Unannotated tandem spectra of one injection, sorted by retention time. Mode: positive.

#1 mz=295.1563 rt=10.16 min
(265.1227 530)
(249.8634 514)
(235.1134 363)
(202.8784 333)
(202.8562 423)
(189.1260 462)
(181.9644 262)
(177.9323 377)
(172.9550 482)
(163.0760 341)
(162.8272 530)
(160.0803 258)
(154.0800 387)
(152.8975 399)
(146.1063 388)
(137.9944 363)
(137.0932 356)
(136.9190 525)
(136.0302 263)
(135.0160 322)
(131.0825 999)
(130.0866 383)
(128.9669 515)
(127.0723 530)
(123.0765 659)
(123.0423 332)
(119.1341 296)
(119.0830 941)
(118.9159 539)
(116.9901 603)
(116.9259 413)
(113.9667 433)
(109.0850 641)
(108.9739 384)
(105.0689 420)
(103.0602 464)

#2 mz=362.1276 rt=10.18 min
(257.8302 76)
(231.0334 90)
(229.1236 88)
(197.0399 54)
(196.8973 68)
(191.9255 57)
(191.0944 104)
(188.1085 58)
(186.1375 39)
(186.0980 79)
(184.8771 67)
(174.9525 45)
(174.1029 150)
(171.0778 48)
(168.9907 85)
(165.0580 91)
(155.0690 61)
(152.0733 42)
(151.8713 37)
(151.0744 999)
(145.0710 120)
(137.0888 45)
(133.0572 66)
(132.0979 58)
(131.0806 96)
(128.9971 56)
(128.0613 65)
(123.0758 347)
(121.0648 58)
(121.0351 49)
(111.0981 55)
(111.0830 64)
(109.0737 68)
(108.9558 41)
(105.0691 73)
(101.0639 41)

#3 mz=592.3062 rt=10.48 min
(587.3195 242)
(553.8002 378)
(508.2404 123)
(497.2120 125)
(462.2522 275)
(446.0733 169)
(440.2605 149)
(421.1899 113)
(402.2162 136)
(347.8619 268)
(328.1931 166)
(324.1623 143)
(270.1157 210)
(232.0944 131)
(227.1598 242)
(216.0976 314)
(213.0919 154)
(207.0820 154)
(201.1220 156)
(185.0525 999)
(183.1822 120)
(183.1453 407)
(180.1006 206)
(169.1301 429)
(167.0404 162)
(162.0901 120)
(157.0587 129)
(155.0769 123)
(142.0527 113)
(141.0876 270)
(127.0898 122)
(125.0565 228)
(121.1129 279)
(115.0842 112)
(110.0702 683)
(105.0603 262)

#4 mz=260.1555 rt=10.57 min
(218.0786 236)
(216.0178 685)
(200.0497 219)
(174.9380 327)
(167.0685 230)
(165.0941 230)
(163.0590 290)
(156.8869 554)
(149.0910 352)
(142.0623 532)
(140.9646 426)
(139.0073 266)
(135.0771 413)
(135.0491 203)
(133.0971 467)
(125.0505 493)
(123.1183 278)
(123.0778 999)
(121.1000 331)
(119.0834 238)
(117.0690 210)
(116.9726 583)
(115.9482 266)
(115.0475 549)
(114.9472 307)
(113.0014 392)
(112.9764 710)
(111.0398 362)
(110.0648 949)
(109.0989 314)
(109.0607 216)
(109.0322 398)
(108.0860 272)
(107.0747 197)
(106.0696 726)
(105.0664 475)

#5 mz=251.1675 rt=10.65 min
(209.0865 133)
(202.0706 187)
(182.0582 225)
(162.9480 181)
(153.0746 305)
(149.0878 349)
(148.9053 144)
(144.0715 146)
(135.8948 295)
(135.0961 207)
(134.8947 862)
(133.9249 149)
(133.0952 787)
(131.0783 311)
(127.0693 160)
(127.0485 230)
(126.0567 246)
(123.0940 627)
(121.1041 149)
(120.0872 328)
(119.0768 421)
(118.9168 271)
(118.0623 151)
(117.0473 233)
(116.9941 365)
(116.9616 177)
(115.0339 322)
(114.9482 303)
(113.0209 320)
(109.0939 374)
(108.0805 357)
(107.0714 652)
(107.0459 530)
(105.0692 999)
(101.0112 141)
(100.9603 311)

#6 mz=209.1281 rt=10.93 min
(181.0730 240)
(172.1071 240)
(167.0644 101)
(166.0699 110)
(155.0603 211)
(151.0410 185)
(148.0650 143)
(147.0571 84)
(141.1802 75)
(136.0722 286)
(135.0731 292)
(134.8963 501)
(123.1104 116)
(123.0724 91)
(122.1373 95)
(122.1106 101)
(120.9706 203)
(120.0886 91)
(119.0843 196)
(119.0551 293)
(117.0699 186)
(116.9932 254)
(115.0149 178)
(112.9804 84)
(108.0502 200)
(107.0899 80)
(107.0629 117)
(107.0436 242)
(106.0931 90)
(106.0289 154)
(105.0690 999)
(104.9547 320)
(103.1010 74)
(103.0564 76)
(103.0057 194)
(101.0279 160)

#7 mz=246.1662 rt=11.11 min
(217.0560 105)
(215.8295 105)
(161.9567 197)
(158.9165 224)
(158.0941 226)
(153.0573 241)
(151.1158 120)
(148.0376 126)
(147.1319 97)
(147.1109 151)
(146.9458 92)
(146.0605 127)
(142.0729 186)
(137.0931 149)
(132.9565 87)
(131.9230 122)
(129.0600 116)
(128.9337 253)
(125.0802 89)
(125.0581 138)
(123.1161 150)
(123.0800 253)
(122.9385 126)
(122.9149 122)
(121.0632 236)
(119.0879 999)
(117.0711 144)
(115.0494 138)
(111.0758 145)
(109.1247 89)
(109.0628 255)
(107.0845 373)
(105.0680 268)
(103.9632 84)
(100.9619 155)
(100.9235 169)

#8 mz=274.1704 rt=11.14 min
(269.2396 153)
(175.0982 244)
(174.9529 765)
(172.9536 999)
(171.9732 247)
(161.0905 187)
(160.0849 405)
(151.1089 155)
(149.9030 298)
(147.0701 223)
(145.0625 219)
(144.9578 274)
(135.9875 230)
(135.0993 251)
(130.9734 544)
(129.0677 540)
(128.9998 222)
(128.0680 349)
(123.1198 505)
(123.0776 393)
(119.0988 220)
(118.9636 170)
(118.9251 431)
(114.9474 482)
(113.0944 388)
(112.9784 215)
(111.0689 504)
(110.9913 427)
(109.0986 228)
(109.0596 301)
(108.0567 386)
(107.0844 220)
(105.0681 557)
(102.9785 199)
(102.0335 615)
(101.9475 210)

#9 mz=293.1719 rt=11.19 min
(195.0375 455)
(193.9287 660)
(192.0401 369)
(190.0998 305)
(176.9739 435)
(175.0909 395)
(175.0399 307)
(172.9277 598)
(167.8688 277)
(163.0642 261)
(161.0975 904)
(152.9036 290)
(152.8770 489)
(148.9073 357)
(145.0614 397)
(144.9412 507)
(144.9164 335)
(136.0798 394)
(134.8921 293)
(133.0652 297)
(130.9094 499)
(129.0879 539)
(125.0653 753)
(124.0188 479)
(123.0779 435)
(121.0929 642)
(118.9231 927)
(117.9967 546)
(116.9196 387)
(113.1018 256)
(112.9666 598)
(111.0441 305)
(110.0989 999)
(105.0792 263)
(101.9542 429)
(100.9313 408)

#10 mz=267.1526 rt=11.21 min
(195.8472 285)
(177.1285 488)
(167.0785 635)
(163.0861 253)
(162.8714 423)
(153.8906 442)
(153.8607 754)
(146.9093 381)
(146.1097 330)
(146.0735 279)
(143.0621 627)
(138.0487 686)
(137.8751 209)
(136.0787 852)
(135.0242 216)
(134.9800 540)
(132.8943 404)
(131.0779 231)
(125.9687 464)
(124.9652 332)
(123.1106 242)
(123.0779 840)
(121.1367 223)
(121.0983 782)
(121.0575 999)
(120.9589 925)
(119.0878 986)
(116.9642 483)
(115.0502 251)
(111.0474 330)
(109.0735 310)
(109.0540 253)
(108.9341 251)
(107.0430 417)
(105.0759 766)
(100.0748 342)

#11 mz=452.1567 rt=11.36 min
(293.1357 33)
(243.1528 36)
(242.8574 32)
(241.9620 35)
(241.0875 31)
(221.0698 30)
(209.1594 50)
(193.8765 41)
(185.0897 34)
(165.0517 207)
(149.1489 56)
(149.0589 999)
(141.0144 68)
(137.0939 56)
(137.0586 183)
(131.0552 92)
(123.0919 31)
(122.0994 33)
(122.0644 148)
(121.0646 324)
(119.0434 72)
(113.0223 58)
(109.0582 30)
(100.0689 47)

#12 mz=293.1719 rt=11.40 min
(264.7852 532)
(194.0473 296)
(177.8750 677)
(177.0560 290)
(162.0823 518)
(162.0207 378)
(159.0715 288)
(156.0747 516)
(152.9032 501)
(149.0852 258)
(147.0454 495)
(146.0886 285)
(144.9678 279)
(144.9114 344)
(140.9554 350)
(136.9311 999)
(134.8930 489)
(123.1139 408)
(122.8876 322)
(122.0483 429)
(118.9161 372)
(114.9698 475)
(113.9795 550)
(111.0762 649)
(109.0922 297)
(109.0652 996)
(107.0795 575)
(106.0557 331)
(106.0223 850)
(105.0740 626)
(104.9919 369)
(103.0013 348)
(101.9318 425)
(101.0372 430)
(101.0195 893)
(100.9282 674)

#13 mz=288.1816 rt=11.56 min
(241.0501 363)
(239.0584 314)
(180.1310 362)
(166.0784 269)
(165.1301 301)
(165.0320 264)
(160.9904 343)
(153.0939 433)
(152.9004 279)
(149.1015 588)
(146.0993 307)
(140.9496 531)
(137.0951 592)
(137.0538 402)
(136.1087 305)
(135.0755 570)
(133.0608 380)
(133.0044 406)
(131.0844 586)
(130.0224 363)
(128.9972 384)
(125.0575 420)
(124.0867 326)
(123.0803 999)
(123.0481 455)
(121.0989 753)
(121.0583 467)
(114.9571 632)
(114.8761 292)
(112.9664 397)
(111.0762 661)
(110.9679 427)
(109.0666 649)
(107.0790 409)
(107.0515 533)
(100.9287 565)

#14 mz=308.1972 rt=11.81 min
(301.2444 86)
(256.9206 75)
(251.1503 75)
(250.9652 94)
(233.0871 67)
(222.1712 64)
(220.9179 84)
(196.9842 85)
(196.1289 999)
(188.1335 93)
(181.0399 59)
(181.0147 85)
(179.9097 115)
(178.8799 75)
(178.1210 76)
(178.0022 63)
(168.1325 66)
(163.0324 73)
(152.0562 78)
(147.0754 198)
(146.0543 69)
(141.9072 119)
(135.0398 65)
(134.8897 102)
(130.0702 71)
(123.0806 284)
(122.9835 78)
(120.9456 74)
(118.9332 123)
(114.9712 70)
(114.9485 122)
(111.0758 267)
(109.0990 191)
(109.0691 174)
(105.0625 199)
(100.9270 99)

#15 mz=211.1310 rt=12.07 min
(192.0635 83)
(181.0855 118)
(156.0724 100)
(153.0650 202)
(139.0704 109)
(138.9639 126)
(138.9247 94)
(136.9839 226)
(136.0603 98)
(135.0773 381)
(134.9123 174)
(134.8884 275)
(126.0371 101)
(123.1149 57)
(123.0774 113)
(122.9504 109)
(121.9115 63)
(120.9644 203)
(119.1350 97)
(119.0878 304)
(119.0212 65)
(118.9202 326)
(118.0630 88)
(117.0559 82)
(116.9949 88)
(111.0514 160)
(110.9772 67)
(110.0653 227)
(109.1315 66)
(109.0637 999)
(107.0929 68)
(105.1385 91)
(105.1211 69)
(105.0679 479)
(104.9520 99)
(103.0290 63)

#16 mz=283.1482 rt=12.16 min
(245.7762 159)
(222.1259 204)
(186.1295 240)
(176.9463 172)
(176.1044 146)
(173.1286 276)
(160.9823 138)
(152.0575 140)
(151.0343 143)
(151.0116 343)
(139.9533 212)
(139.0974 135)
(139.0681 315)
(135.0856 354)
(131.0630 189)
(128.0575 184)
(127.0427 313)
(125.9568 150)
(124.9483 146)
(124.0604 179)
(123.0831 999)
(122.0908 213)
(122.0665 309)
(120.9753 272)
(120.9553 329)
(119.0828 387)
(119.0025 219)
(116.0577 227)
(113.9561 161)
(113.9309 146)
(113.0656 173)
(111.0408 366)
(109.0919 187)
(109.0674 443)
(108.0709 199)
(105.0676 153)

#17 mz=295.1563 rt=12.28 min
(266.0789 363)
(200.9325 944)
(200.0737 654)
(194.9792 370)
(190.0965 542)
(174.8919 695)
(174.0915 320)
(164.9980 574)
(159.0750 537)
(152.9039 968)
(151.0660 519)
(146.9179 359)
(144.0835 332)
(139.0457 459)
(136.9238 805)
(134.8906 394)
(131.9254 365)
(130.9246 522)
(126.0896 560)
(124.0173 679)
(123.0881 417)
(123.0605 713)
(121.1045 678)
(119.0917 578)
(119.0079 359)
(117.0665 919)
(112.0748 620)
(111.0474 417)
(110.9742 307)
(110.0665 603)
(109.0685 531)
(108.9898 999)
(107.9624 387)
(107.0821 377)
(106.0680 551)
(105.0679 484)

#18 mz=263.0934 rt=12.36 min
(188.0837 185)
(187.8675 336)
(182.0674 323)
(181.0409 180)
(166.0614 237)
(160.9087 248)
(156.8857 188)
(149.1009 327)
(144.9098 241)
(140.9512 171)
(139.0593 442)
(136.9773 168)
(136.9227 449)
(135.1104 198)
(135.0792 472)
(134.9315 173)
(133.9279 340)
(131.0110 271)
(130.9252 319)
(130.0191 158)
(127.0697 387)
(126.0984 489)
(124.1199 230)
(122.0993 886)
(118.9263 359)
(116.9939 268)
(116.9290 350)
(109.0636 214)
(109.0193 271)
(107.0839 999)
(106.0730 425)
(105.0685 497)
(102.9702 386)
(101.9523 319)
(101.0120 353)
(100.9228 396)

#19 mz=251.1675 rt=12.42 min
(194.0879 441)
(162.9811 292)
(161.1085 310)
(159.0712 457)
(152.0700 412)
(149.0147 277)
(144.8985 311)
(141.0163 328)
(136.9650 312)
(136.9253 619)
(136.8853 333)
(136.0654 462)
(134.8940 480)
(131.0778 890)
(130.0728 698)
(128.0878 311)
(128.0571 985)
(125.9946 422)
(123.1073 294)
(122.9123 425)
(121.0980 706)
(120.9326 588)
(119.0836 519)
(119.0594 674)
(118.9201 547)
(118.0778 494)
(116.9946 999)
(116.0785 300)
(116.0545 919)
(114.9474 283)
(111.0800 374)
(110.9638 332)
(108.0846 657)
(105.8738 372)
(105.0669 500)
(104.0576 330)

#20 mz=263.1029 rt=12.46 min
(210.0458 198)
(204.1072 248)
(203.1014 343)
(196.9678 303)
(188.1346 451)
(182.0591 327)
(179.0695 158)
(175.0727 287)
(173.0857 147)
(172.8567 182)
(160.1109 144)
(160.0535 314)
(158.0673 315)
(154.0648 177)
(153.0674 248)
(148.8822 419)
(144.9009 175)
(132.9477 141)
(132.9210 266)
(132.0772 244)
(120.9493 239)
(118.9571 211)
(118.9194 999)
(116.9775 159)
(114.9835 280)
(113.9772 209)
(113.0003 194)
(112.9695 166)
(109.0857 259)
(109.0602 410)
(108.0864 461)
(107.0482 147)
(106.0793 247)
(105.0833 192)
(102.9971 234)
(102.9373 144)

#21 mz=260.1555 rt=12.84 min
(245.0374 149)
(200.0761 146)
(196.8869 152)
(188.1411 190)
(184.0674 213)
(174.9484 370)
(166.0637 233)
(161.0740 267)
(144.9333 214)
(137.8824 178)
(137.0490 143)
(134.0951 271)
(133.1025 249)
(126.0643 259)
(125.9679 396)
(121.0997 274)
(121.0699 149)
(120.9425 169)
(120.0279 192)
(119.0898 372)
(118.9699 256)
(117.0855 189)
(116.9591 135)
(115.0055 218)
(114.9609 203)
(114.0383 367)
(112.9850 257)
(112.0435 215)
(111.0783 224)
(111.0391 142)
(108.0388 155)
(107.0788 232)
(105.0701 999)
(103.0483 218)
(102.0069 161)
(100.9317 566)

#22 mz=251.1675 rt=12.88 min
(197.0532 207)
(183.9699 151)
(180.9697 209)
(180.0551 166)
(178.0969 183)
(160.0739 203)
(157.0955 247)
(152.8978 509)
(151.9294 160)
(149.0534 311)
(148.9072 744)
(145.0043 132)
(144.0823 155)
(135.0786 736)
(134.8924 574)
(134.0940 405)
(133.0857 185)
(130.9255 131)
(129.0619 549)
(128.9627 161)
(122.0910 300)
(121.0954 206)
(120.0501 312)
(119.9654 127)
(118.9153 350)
(117.0691 397)
(116.9977 201)
(114.9758 221)
(112.0803 225)
(111.0851 145)
(110.9751 157)
(107.0842 424)
(106.0245 368)
(105.0678 999)
(103.0559 349)
(102.9936 368)

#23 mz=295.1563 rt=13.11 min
(252.0771 218)
(226.1079 403)
(218.8660 371)
(205.0743 304)
(200.9049 344)
(197.1219 298)
(182.1306 219)
(180.9174 198)
(178.8738 232)
(177.0679 461)
(175.9117 431)
(175.1064 217)
(172.9947 326)
(158.0734 363)
(155.0883 492)
(150.9764 261)
(148.1040 310)
(136.9382 405)
(135.0726 374)
(134.8961 561)
(134.0444 225)
(133.9096 284)
(132.0842 291)
(132.0560 479)
(123.0581 525)
(121.0299 284)
(119.0869 241)
(119.0138 288)
(115.0519 207)
(111.0789 173)
(110.9432 264)
(109.0954 278)
(109.0599 396)
(108.0603 235)
(107.0847 999)
(105.0669 717)

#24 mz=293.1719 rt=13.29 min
(236.1071 395)
(230.1239 415)
(217.0611 445)
(202.9079 390)
(201.0498 360)
(200.1338 505)
(198.9330 598)
(177.0273 360)
(166.9607 428)
(163.0329 472)
(160.8379 603)
(160.0279 369)
(159.0833 580)
(158.1024 517)
(157.0223 496)
(153.0675 780)
(149.9040 377)
(147.9329 496)
(147.8494 402)
(145.1018 999)
(144.9139 395)
(142.9435 404)
(137.0663 364)
(134.9091 727)
(133.0634 833)
(132.9345 512)
(132.0798 423)
(125.0607 582)
(123.0727 674)
(122.9099 493)
(119.1258 417)
(119.0851 852)
(116.0567 569)
(116.0357 533)
(112.9922 651)
(112.9613 352)

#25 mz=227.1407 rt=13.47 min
(196.1023 152)
(184.0804 184)
(176.0423 240)
(152.0686 202)
(148.0951 220)
(147.1111 218)
(141.1024 102)
(141.0681 245)
(135.0786 280)
(133.1106 138)
(133.0591 246)
(129.0676 201)
(127.0655 114)
(126.0944 97)
(124.0859 331)
(123.1187 219)
(123.0852 325)
(122.0706 155)
(120.0846 176)
(118.9217 114)
(117.0817 123)
(117.0615 188)
(116.0581 118)
(115.0576 107)
(112.9511 222)
(111.9520 122)
(109.1287 94)
(109.0688 681)
(107.1418 131)
(107.0860 760)
(107.0446 188)
(105.1126 100)
(105.0684 391)
(102.9848 130)
(100.9561 529)
(100.9310 999)

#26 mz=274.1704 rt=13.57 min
(230.1130 155)
(196.0591 151)
(191.0790 128)
(176.1002 161)
(175.9206 159)
(174.9491 445)
(174.0590 171)
(172.9557 999)
(168.9492 278)
(157.8988 136)
(148.9061 283)
(148.1139 128)
(146.9611 219)
(144.9588 237)
(140.9700 117)
(138.9642 190)
(134.0916 162)
(131.0893 120)
(130.0222 130)
(123.1201 153)
(121.9509 170)
(121.0964 135)
(121.0661 174)
(119.0850 267)
(116.9581 137)
(113.9630 137)
(113.0555 156)
(112.0670 118)
(111.9720 132)
(111.0769 455)
(110.0702 122)
(108.0895 227)
(105.0737 215)
(101.0588 131)
(100.9610 150)
(100.0211 208)

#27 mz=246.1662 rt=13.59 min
(200.0991 168)
(191.0806 230)
(191.0537 379)
(182.9838 292)
(176.9173 224)
(176.1398 308)
(174.1174 232)
(165.0681 258)
(158.0874 248)
(152.9746 244)
(148.1236 178)
(144.9150 589)
(140.9452 214)
(136.8702 247)
(135.0749 212)
(134.9574 248)
(134.0950 237)
(128.9383 205)
(123.1094 287)
(123.0766 292)
(123.0231 217)
(122.9413 216)
(119.1217 243)
(119.0891 485)
(118.0589 290)
(117.0677 375)
(116.9980 266)
(116.0670 248)
(111.0818 241)
(111.0494 203)
(109.0998 271)
(109.0633 999)
(108.9103 204)
(107.0825 659)
(102.9828 567)
(100.9337 770)

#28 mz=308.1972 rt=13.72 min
(249.0266 177)
(198.1466 150)
(197.1337 272)
(196.1330 999)
(191.9440 175)
(175.0694 190)
(172.9428 174)
(161.0936 188)
(160.9061 245)
(158.1069 268)
(155.1098 220)
(154.8517 272)
(153.9658 182)
(150.9601 139)
(148.8342 192)
(146.0659 230)
(145.0927 377)
(142.0732 266)
(136.9294 157)
(133.1018 154)
(130.9398 150)
(123.0618 449)
(121.0829 356)
(118.9598 136)
(118.9373 354)
(117.0677 238)
(115.0582 223)
(113.9797 202)
(113.0745 278)
(112.0512 268)
(110.0913 182)
(109.0637 319)
(108.0724 235)
(106.0312 213)
(101.0562 183)
(100.9198 146)

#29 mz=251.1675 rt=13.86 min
(179.0681 129)
(166.0734 104)
(163.0597 104)
(161.0849 104)
(151.1066 117)
(148.1089 112)
(143.0873 113)
(134.8892 138)
(133.9156 84)
(133.0989 67)
(132.9060 75)
(132.0838 97)
(131.0832 96)
(131.0428 134)
(130.0312 84)
(127.0012 69)
(125.0662 67)
(123.0796 199)
(121.0951 206)
(121.0663 361)
(118.9170 304)
(117.0621 113)
(116.9976 203)
(116.0625 121)
(115.0526 92)
(114.9501 115)
(111.0714 105)
(111.0424 111)
(109.0615 75)
(108.0855 84)
(108.0406 165)
(107.0838 126)
(107.0476 146)
(105.0684 999)
(103.0413 118)
(100.9255 90)

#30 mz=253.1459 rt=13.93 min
(192.0590 224)
(178.0628 309)
(159.0806 196)
(156.0890 233)
(151.0256 270)
(150.9040 178)
(146.0734 234)
(145.0644 331)
(142.0699 190)
(141.0720 219)
(139.0885 241)
(138.0967 313)
(137.0937 596)
(135.0074 177)
(134.8803 196)
(132.0840 224)
(131.0913 183)
(126.0594 221)
(124.9566 254)
(123.1098 226)
(123.0811 549)
(121.0599 565)
(120.0830 305)
(119.0848 227)
(119.0196 173)
(118.9193 348)
(116.9996 276)
(113.0201 267)
(111.0431 239)
(109.0949 422)
(109.0664 241)
(109.0305 192)
(105.0717 999)
(105.0337 194)
(104.9385 203)
(100.9329 252)

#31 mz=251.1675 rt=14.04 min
(194.8638 294)
(183.0692 331)
(159.0663 190)
(156.0741 224)
(148.9112 361)
(148.0415 177)
(147.0808 274)
(146.0701 337)
(143.0839 213)
(139.0119 213)
(136.0893 210)
(135.0781 646)
(134.8967 439)
(133.9256 280)
(133.1044 223)
(130.9251 241)
(129.0685 346)
(128.0576 435)
(121.1073 312)
(119.0868 432)
(117.0397 268)
(116.9947 999)
(114.9419 174)
(113.0562 620)
(112.9644 333)
(110.0795 232)
(109.0609 887)
(108.0785 240)
(107.0828 914)
(106.0687 181)
(105.0703 533)
(105.0257 173)
(104.9509 188)
(102.9845 333)
(101.0578 813)
(101.0185 320)

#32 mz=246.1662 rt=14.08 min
(216.1036 159)
(188.1249 223)
(185.1034 145)
(167.0715 205)
(159.0795 390)
(147.1191 167)
(145.1057 152)
(144.0855 338)
(139.0777 310)
(135.0800 284)
(134.1014 244)
(131.0184 358)
(130.8942 346)
(130.0697 367)
(127.9283 189)
(123.1165 863)
(123.0766 136)
(122.9425 256)
(122.0954 207)
(121.0937 206)
(119.0805 999)
(118.9431 187)
(117.0687 478)
(117.0006 257)
(116.9267 188)
(114.9480 206)
(113.9625 439)
(109.0988 419)
(109.0620 389)
(108.0838 156)
(107.0835 855)
(106.0611 257)
(103.0475 183)
(101.9586 277)
(100.9654 487)
(100.9320 715)

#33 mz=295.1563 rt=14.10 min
(236.1404 383)
(200.1168 337)
(184.9090 300)
(163.0725 408)
(162.8970 443)
(161.0838 439)
(159.0858 326)
(158.0724 297)
(152.8978 344)
(149.0944 650)
(149.0562 337)
(147.0785 350)
(146.0178 307)
(142.0770 637)
(139.0699 292)
(137.0962 352)
(136.9257 297)
(133.0986 958)
(129.0648 999)
(127.0815 464)
(124.0790 445)
(123.0401 390)
(121.9984 302)
(120.9934 750)
(120.9551 322)
(119.1032 300)
(119.0857 486)
(116.9949 375)
(115.9735 447)
(111.0457 862)
(107.0874 892)
(107.0517 547)
(106.0618 390)
(106.0447 540)
(105.0670 662)
(105.0287 603)

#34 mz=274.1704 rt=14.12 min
(237.9268 259)
(227.0627 365)
(200.9950 169)
(174.9558 267)
(173.1300 199)
(172.9578 999)
(165.0795 345)
(153.0874 204)
(145.9582 231)
(144.9586 506)
(144.0514 180)
(143.0951 174)
(138.9211 237)
(136.9240 207)
(131.1082 243)
(131.0819 412)
(129.0781 183)
(129.0343 208)
(126.9441 227)
(125.0957 367)
(124.0745 352)
(123.1179 338)
(123.0832 545)
(121.0958 373)
(119.0800 330)
(115.0748 229)
(114.9464 244)
(113.9629 553)
(113.0546 525)
(111.0751 431)
(110.1126 204)
(109.0938 341)
(109.0641 206)
(105.0681 731)
(100.9894 272)
(100.9288 607)

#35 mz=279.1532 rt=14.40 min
(233.2107 408)
(179.0824 498)
(178.0571 390)
(176.9433 773)
(176.1036 607)
(165.1101 363)
(158.8757 265)
(153.0725 406)
(152.0546 282)
(148.9980 259)
(148.8557 574)
(144.9331 430)
(144.0873 278)
(140.9646 353)
(137.0908 351)
(136.9988 445)
(136.0711 507)
(135.0964 606)
(134.9975 558)
(134.8868 268)
(130.0756 313)
(130.0250 260)
(126.9532 454)
(124.0788 999)
(123.0784 912)
(123.0486 433)
(118.9162 479)
(116.9720 391)
(115.0594 303)
(114.9585 604)
(111.9837 670)
(109.0683 423)
(107.0849 408)
(106.0284 345)
(105.0736 679)
(100.9373 394)

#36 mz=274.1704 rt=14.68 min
(180.8734 483)
(174.9501 243)
(172.9571 712)
(168.1291 279)
(163.0751 413)
(160.0996 458)
(159.0774 255)
(151.1089 341)
(148.9081 999)
(146.9576 447)
(144.9531 276)
(144.9135 435)
(143.9940 334)
(142.0784 688)
(141.0669 252)
(140.9548 404)
(133.1002 510)
(126.9309 389)
(123.1236 835)
(123.0796 254)
(122.9458 242)
(121.0977 252)
(119.0807 629)
(118.9187 240)
(114.9534 236)
(113.9645 558)
(113.0587 672)
(111.9691 237)
(111.0818 431)
(109.0853 385)
(109.0602 729)
(109.0162 244)
(108.9820 364)
(108.0576 704)
(101.0538 397)
(100.9303 779)

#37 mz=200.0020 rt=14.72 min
(179.0104 132)
(157.1043 237)
(157.0845 247)
(152.0742 289)
(143.0564 146)
(143.0194 281)
(132.0874 190)
(129.1718 155)
(129.0877 332)
(129.0668 607)
(128.0595 529)
(127.0528 200)
(121.9775 224)
(117.8814 188)
(116.0226 393)
(116.0005 299)
(115.9727 875)
(115.0482 754)
(114.9542 485)
(111.0806 367)
(110.9751 452)
(109.9387 204)
(109.9005 214)
(108.0697 154)
(108.0405 840)
(107.1161 173)
(107.0796 212)
(106.0751 212)
(104.0482 216)
(103.0771 194)
(103.0291 999)
(102.0522 278)
(102.0240 642)
(100.9664 200)
(100.9387 649)

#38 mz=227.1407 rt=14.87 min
(170.1039 90)
(170.0569 233)
(158.0956 99)
(145.0658 109)
(143.0646 90)
(140.0722 159)
(136.8760 174)
(134.8931 436)
(132.9020 282)
(128.0903 161)
(128.0585 375)
(125.0902 91)
(123.0816 628)
(122.0942 97)
(121.0925 194)
(120.9700 144)
(119.0820 564)
(118.9163 80)
(118.0846 188)
(117.0788 112)
(116.0576 166)
(113.9579 90)
(110.0743 96)
(109.0937 242)
(109.0622 476)
(108.0587 119)
(107.0871 264)
(107.0451 156)
(105.1353 90)
(105.0716 999)
(103.9611 208)
(102.9661 100)
(102.0026 127)
(101.9608 170)
(101.0099 106)
(100.9483 668)

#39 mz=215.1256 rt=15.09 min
(212.7758 641)
(202.7577 142)
(199.0105 495)
(189.0633 503)
(174.1230 236)
(169.0329 551)
(160.1287 169)
(160.1000 500)
(157.0784 334)
(146.0941 355)
(144.8985 185)
(144.8527 420)
(144.0778 170)
(137.9577 390)
(137.0180 427)
(132.9811 149)
(132.0426 238)
(127.0571 125)
(125.8899 149)
(125.8714 186)
(122.9588 293)
(120.9496 237)
(118.9699 165)
(116.0575 691)
(112.9673 139)
(110.9694 570)
(109.8983 132)
(109.1047 999)
(107.0814 560)
(107.0493 648)
(105.1175 145)
(105.0672 532)
(103.0508 189)
(100.9941 131)
(100.9595 262)
(100.9292 762)

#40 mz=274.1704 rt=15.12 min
(197.1003 204)
(193.0770 178)
(183.0878 183)
(180.9233 348)
(174.9542 661)
(172.9534 999)
(160.8801 340)
(157.8979 192)
(152.9061 292)
(150.9512 199)
(150.0978 170)
(148.9115 239)
(147.1107 351)
(146.9542 270)
(145.9593 175)
(145.1053 321)
(144.9653 472)
(140.9483 327)
(138.9741 262)
(138.1022 220)
(134.8916 421)
(134.0933 254)
(130.0684 252)
(130.0252 181)
(129.9512 266)
(123.0825 324)
(121.0877 415)
(120.0800 212)
(119.0885 577)
(118.9178 348)
(114.9441 465)
(111.0425 375)
(109.0676 302)
(108.0863 224)
(107.0837 766)
(105.0664 208)

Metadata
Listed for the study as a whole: rat, mouse
Acquired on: 6530 QTOF/MS
Preparation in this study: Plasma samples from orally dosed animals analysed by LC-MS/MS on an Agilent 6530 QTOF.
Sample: material: plasma; time: 1 h
Dataset: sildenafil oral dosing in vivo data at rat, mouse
